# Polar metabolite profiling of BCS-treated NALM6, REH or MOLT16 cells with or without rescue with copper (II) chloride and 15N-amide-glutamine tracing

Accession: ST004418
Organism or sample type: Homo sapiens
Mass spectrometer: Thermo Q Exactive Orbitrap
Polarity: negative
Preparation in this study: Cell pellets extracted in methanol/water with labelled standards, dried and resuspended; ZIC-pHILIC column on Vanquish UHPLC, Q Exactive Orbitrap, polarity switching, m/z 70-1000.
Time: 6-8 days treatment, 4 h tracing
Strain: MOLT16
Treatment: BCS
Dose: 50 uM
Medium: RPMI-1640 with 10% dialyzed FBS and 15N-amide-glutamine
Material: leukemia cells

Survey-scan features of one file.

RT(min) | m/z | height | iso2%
9.35 | 391.033 | 5.0e5 | -
9.35 | 392.065 | 4.9e5 | -
9.35 | 334.046 | 4.7e5 | -
9.35 | 374.054 | 4.6e5 | -
9.35 | 365.036 | 4.5e5 | -
9.35 | 435.079 | 4.4e5 | -
9.35 | 366.068 | 3.9e5 | -
9.35 | 265.057 | 3.4e5 | -
9.35 | 346.046 | 2.8e5 | -
9.35 | 371.019 | 2.7e5 | -
9.35 | 354.066 | 1.9e5 | -
9.35 | 432.128 | 1.7e5 | -
9.35 | 390.016 | 1.7e5 | -
9.35 | 682.130 | 1.6e5 | -
9.35 | 467.117 | 1.6e5 | -
9.35 | 209.031 | 1.3e6 | -
9.35 | 375.014 | 5.7e5 | -
9.35 | 255.063 | 5.6e5 | -
9.35 | 549.060 | 5.6e5 | 17
9.35 | 230.068 | 4.4e5 | -
9.35 | 349.043 | 4.1e5 | 65
9.35 | 346.062 | 3.5e5 | -
9.35 | 338.073 | 2.9e5 | -
9.35 | 647.140 | 2.7e5 | -
9.35 | 369.005 | 2.5e5 | -
9.38 | 131.048 | 1.1e6 | -
9.38 | 119.037 | 4.8e5 | -
9.38 | 311.062 | 4.5e5 | -
9.40 | 389.014 | 1.3e6 | -
9.40 | 128.009 | 1.1e6 | -
9.40 | 381.048 | 8.9e5 | -
9.40 | 409.099 | 7.9e5 | -
9.40 | 323.063 | 5.8e5 | -
9.40 | 292.068 | 5.8e5 | -
9.40 | 403.969 | 5.1e5 | -
9.40 | 348.048 | 4.2e5 | -
9.40 | 390.049 | 4.2e5 | -
9.40 | 319.079 | 4.1e5 | -
9.40 | 351.040 | 4.1e5 | -
9.40 | 336.046 | 3.8e5 | -
9.40 | 376.041 | 3.7e5 | -
9.40 | 389.034 | 3.6e5 | -
9.40 | 362.054 | 3.6e5 | -
9.40 | 380.053 | 3.5e5 | -
9.40 | 348.059 | 3.0e5 | -
9.40 | 426.955 | 2.9e5 | -
9.40 | 273.073 | 2.8e5 | -
9.40 | 572.002 | 2.7e5 | -
9.40 | 572.057 | 2.4e5 | -
9.40 | 319.049 | 2.4e5 | -
9.40 | 437.106 | 2.2e5 | -
9.43 | 260.992 | 1.7e6 | -
9.43 | 131.036 | 6.8e5 | -
9.45 | 353.063 | 2.0e6 | -
9.45 | 226.997 | 2.4e5 | -
9.45 | 350.976 | 2.2e5 | -
9.45 | 335.074 | 1.7e5 | -
9.45 | 364.054 | 1.6e5 | -
9.48 | 130.016 | 8.1e5 | -
9.48 | 210.984 | 2.9e5 | -
9.49 | 360.047 | 2.0e6 | -
9.49 | 345.059 | 1.6e6 | -
9.49 | 261.073 | 1.3e6 | -
9.49 | 327.048 | 9.4e5 | -
9.49 | 389.014 | 6.0e5 | -
9.49 | 292.068 | 5.5e5 | -
9.49 | 337.090 | 4.7e5 | -
9.49 | 409.100 | 3.7e5 | -
9.49 | 397.965 | 3.1e5 | -
9.49 | 245.031 | 2.2e5 | -
9.49 | 351.040 | 2.0e5 | -
9.50 | 175.041 | 1.5e6 | -
9.50 | 96.970 | 6.8e5 | -
9.50 | 232.984 | 4.8e5 | -
9.50 | 431.095 | 4.2e5 | -
9.50 | 255.063 | 3.4e5 | -
9.50 | 341.073 | 3.4e5 | -
9.50 | 366.068 | 3.2e5 | -
9.50 | 351.080 | 3.2e5 | -
9.50 | 367.070 | 2.7e5 | -
9.50 | 349.059 | 2.7e5 | -
9.50 | 242.068 | 2.6e5 | -
9.50 | 382.064 | 2.4e5 | -
9.50 | 477.070 | 2.4e5 | -
9.50 | 275.014 | 2.2e5 | -
9.50 | 370.060 | 1.8e5 | -
9.52 | 117.021 | 1.1e6 | -
9.52 | 154.016 | 8.0e5 | -
9.52 | 126.021 | 4.7e5 | -
9.52 | 86.025 | 2.9e5 | -
9.52 | 254.992 | 2.7e5 | -
9.54 | 257.982 | 1.8e6 | -
9.54 | 335.044 | 1.3e6 | -
9.54 | 364.992 | 9.2e5 | -
9.54 | 347.044 | 8.4e5 | -
9.54 | 363.039 | 7.3e5 | -
9.54 | 265.021 | 6.0e5 | -
9.54 | 334.048 | 2.8e5 | -
9.54 | 362.042 | 1.9e5 | -
9.55 | 71.014 | 1.2e6 | -
